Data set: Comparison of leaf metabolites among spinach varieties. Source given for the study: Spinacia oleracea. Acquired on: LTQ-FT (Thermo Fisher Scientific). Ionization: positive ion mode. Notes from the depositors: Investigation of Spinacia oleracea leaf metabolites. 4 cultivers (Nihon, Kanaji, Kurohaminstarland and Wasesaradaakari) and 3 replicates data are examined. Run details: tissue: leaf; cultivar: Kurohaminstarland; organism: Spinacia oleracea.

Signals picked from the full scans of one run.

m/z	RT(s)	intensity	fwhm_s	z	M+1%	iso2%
609.263	2320	1.6e4	7	-	-	-
1241.532	2320	1.4e4	60	-	-	-
551.350	2320	9.2e3	21	-	-	-
1229.542	2320	8.5e3	84	-	-	-
570.325	2322	5.0e3	16	-	-	-
759.556	2325	2.8e4	122	1	24	-
142.097	2325	1.7e4	16	-	-	-
812.416	2325	9.5e3	10	-	-	-
391.284	2325	8.3e3	33	-	-	-
236.184	2327	3.5e4	10	-	-	-
253.086	2327	1.7e4	26	-	-	-
811.436	2327	5.5e3	19	-	-	-
759.589	2329	1.1e4	12	-	-	-
470.356	2330	2.6e4	192	-	-	-
379.781	2330	5.0e3	14	-	-	-
737.494	2332	2.8e4	161	-	-	-
609.263	2332	1.6e4	21	-	-	-
249.206	2332	1.5e4	40	-	-	-
1242.534	2332	1.2e4	90	-	-	-
1133.739	2334	1.1e4	57	-	-	-
382.029	2334	1.0e4	17	-	-	-
379.038	2336	2.8e4	52	-	-	-
224.185	2336	9.9e3	43	-	-	-
280.248	2336	7.8e3	9	-	-	-
483.271	2337	1.4e4	30	-	-	-
398.761	2337	9.0e3	12	-	-	-
377.041	2341	4.2e4	30	-	-	-
236.184	2341	3.8e4	28	-	-	-
612.207	2341	1.6e4	66	-	-	-
500.298	2341	1.5e4	21	-	-	-
781.556	2341	8.6e3	26	-	-	-
609.299	2342	6.7e3	50	-	-	-
1495.681	2344	1.4e4	19	-	-	-
188.019	2346	1.0e4	31	-	-	-
621.252	2346	7.0e3	35	-	-	-
784.550	2346	6.6e3	16	-	-	-
304.636	2346	5.5e3	42	-	-	-
415.198	2350	6.7e3	23	-	-	-
405.209	2350	6.0e3	14	-	-	-
379.781	2350	4.9e3	14	-	-	-
379.293	2351	8.2e3	152	-	-	-
143.118	2351	3.2e3	12	-	-	-
740.495	2353	5.6e3	14	-	-	-
142.097	2355	1.9e4	23	-	-	-
469.353	2356	4.3e4	12	-	-	-
609.264	2356	1.4e4	23	-	-	-
759.601	2356	7.3e3	38	-	-	-
812.411	2356	6.5e3	17	-	-	-
447.250	2358	1.9e4	26	-	-	-
378.026	2358	1.6e4	158	-	-	-
379.790	2358	9.7e3	10	-	-	-
188.019	2358	7.2e3	19	-	-	-
738.496	2358	6.9e3	23	-	-	-
236.184	2360	3.6e4	11	-	-	-
1103.701	2360	8.3e3	53	-	-	-
1102.818	2362	3.7e4	12	-	-	-
1102.567	2362	3.1e4	11	-	-	-
732.553	2362	2.5e4	171	-	-	-
378.031	2362	2.2e4	9	-	-	-
1103.319	2362	2.2e4	14	-	-	-
249.206	2362	1.4e4	19	-	-	-
1469.755	2362	9.7e3	12	3	142	-
1229.541	2362	7.8e3	11	-	-	-
810.935	2362	6.7e3	7	-	-	-
379.794	2362	6.1e3	24	-	-	-
266.232	2363	3.3e4	26	-	-	-
1102.316	2363	1.6e4	11	-	-	-
394.310	2363	6.6e3	12	-	-	-
379.276	2365	1.2e4	121	-	-	-
736.466	2365	5.6e3	7	-	-	-
1103.069	2367	2.6e4	14	-	-	-
189.018	2367	6.1e3	87	-	-	-
541.281	2369	2.6e4	57	-	-	-
843.453	2369	1.5e4	16	-	-	-
857.527	2369	1.3e4	110	-	-	-
609.264	2369	1.3e4	19	-	-	-
405.460	2369	4.8e3	14	-	-	-
280.248	2371	9.9e3	14	-	-	-
638.438	2372	1.2e4	31	-	-	-
236.184	2374	3.6e4	20	-	-	-
143.117	2374	5.4e3	9	-	-	-
761.578	2376	1.7e4	116	-	-	-
723.516	2376	9.5e3	59	-	-	-
553.260	2376	7.6e3	8	-	-	-
188.019	2376	7.5e3	7	-	-	-
188.020	2376	4.1e3	8	-	-	-
839.457	2378	5.3e3	41	-	-	-
398.761	2381	1.4e4	31	-	-	-
810.932	2381	9.1e3	12	-	-	-
812.417	2381	7.1e3	24	-	-	-
759.601	2381	6.9e3	54	-	-	-
266.232	2383	2.7e4	20	-	-	-
382.029	2383	1.0e4	57	-	-	-
188.019	2383	9.0e3	17	-	-	-
299.705	2383	7.7e3	6	-	-	-
379.293	2383	6.3e3	28	-	-	-
810.949	2383	5.9e3	22	-	-	-
381.035	2386	1.4e4	188	-	-	-
249.206	2386	1.1e4	15	-	-	-
379.778	2386	6.2e3	111	-	-	-
